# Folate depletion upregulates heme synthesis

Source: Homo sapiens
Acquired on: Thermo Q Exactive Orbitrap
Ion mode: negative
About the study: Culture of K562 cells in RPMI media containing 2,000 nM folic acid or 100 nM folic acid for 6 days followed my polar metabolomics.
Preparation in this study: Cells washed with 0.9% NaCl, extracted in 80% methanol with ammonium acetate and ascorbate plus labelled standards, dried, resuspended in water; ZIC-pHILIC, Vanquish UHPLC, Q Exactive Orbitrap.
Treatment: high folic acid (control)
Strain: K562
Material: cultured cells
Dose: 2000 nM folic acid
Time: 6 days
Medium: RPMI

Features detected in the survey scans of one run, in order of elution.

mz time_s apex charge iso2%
145.044 556 7.8e4 - -
70.030 558 5.6e5 - -
190.036 558 5.0e5 - -
114.024 558 4.1e5 - -
185.993 558 2.9e5 - -
330.027 558 2.7e5 - -
114.056 558 1.8e5 - -
185.936 558 1.8e5 - -
327.035 558 1.6e5 - -
95.980 558 1.5e5 - -
410.973 558 1.5e5 - -
140.035 558 1.2e5 - -
443.107 558 1.2e5 - -
812.989 558 1.1e5 - -
299.097 558 1.1e5 - -
185.042 558 1.0e5 - -
128.048 558 8.2e4 - -
126.003 558 8.0e4 - -
329.031 558 7.7e4 - -
603.992 559 3.4e5 1 -
333.001 559 2.9e5 1 -
207.986 560 6.1e5 - -
98.025 560 5.3e5 - -
113.012 560 4.5e5 - -
85.017 560 3.9e5 - -
187.001 560 3.7e5 - -
115.017 560 2.8e5 - -
597.975 560 2.3e5 1 5
581.998 560 2.1e5 1 14
355.042 560 1.7e5 - -
102.020 560 1.5e5 - -
302.099 560 1.3e5 - -
541.994 560 1.3e5 - -
84.009 560 1.2e5 - -
170.046 560 1.1e5 - -
115.999 560 1.1e5 - -
268.046 560 1.0e5 - -
249.055 560 9.5e4 - -
74.024 560 9.4e4 - -
136.001 560 8.6e4 - -
241.962 560 7.8e4 - -
114.024 562 5.2e5 - -
186.011 562 4.9e5 - -
231.062 562 3.3e5 1 -
245.971 562 2.9e5 - -
283.057 562 1.8e5 - -
112.051 562 1.6e5 - -
185.975 562 1.5e5 - -
114.006 562 1.2e5 - -
101.061 562 1.1e5 - -
95.025 562 1.1e5 - -
173.045 562 9.5e4 - -
252.072 562 8.9e4 - -
431.092 564 2.0e5 1 -
340.040 564 1.1e5 - -
188.056 565 5.7e5 - -
161.045 565 5.5e5 - -
292.067 565 3.1e5 - -
153.028 565 2.1e5 - -
158.022 565 1.7e5 - -
515.070 566 4.2e5 1 -
226.036 567 7.2e5 - -
217.035 567 3.2e5 - -
261.073 567 1.8e5 - -
153.035 567 1.6e5 - -
537.051 567 1.1e5 1 -
134.046 569 5.0e5 - -
76.520 569 3.2e5 - -
175.025 569 2.1e5 - -
305.931 569 1.9e5 - -
141.019 569 1.5e5 - -
303.026 569 1.1e5 - -
378.068 570 2.2e5 - -
657.126 570 1.1e5 - -
102.056 571 6.6e5 - -
135.541 571 3.4e5 - -
344.023 571 3.1e5 - -
185.009 571 2.5e5 - -
197.057 571 2.2e5 - -
287.040 571 2.2e5 - -
153.532 571 1.9e5 - -
367.991 571 1.6e5 - -
233.030 571 1.6e5 - -
163.025 571 1.5e5 - -
262.086 571 1.1e5 - -
371.986 571 1.0e5 - -
363.056 571 1.0e5 - -
260.088 572 1.0e5 - -
129.541 573 4.6e5 - -
237.545 573 4.1e5 2 -
76.970 573 3.3e5 - -
143.046 573 3.2e5 - -
254.078 573 2.9e5 1 -
96.969 573 2.9e5 - -
153.067 573 2.7e5 - -
177.034 573 2.5e5 - -
183.030 573 2.4e5 - -
169.014 573 2.2e5 - -
328.046 573 2.1e5 1 24
263.041 573 2.0e5 - -
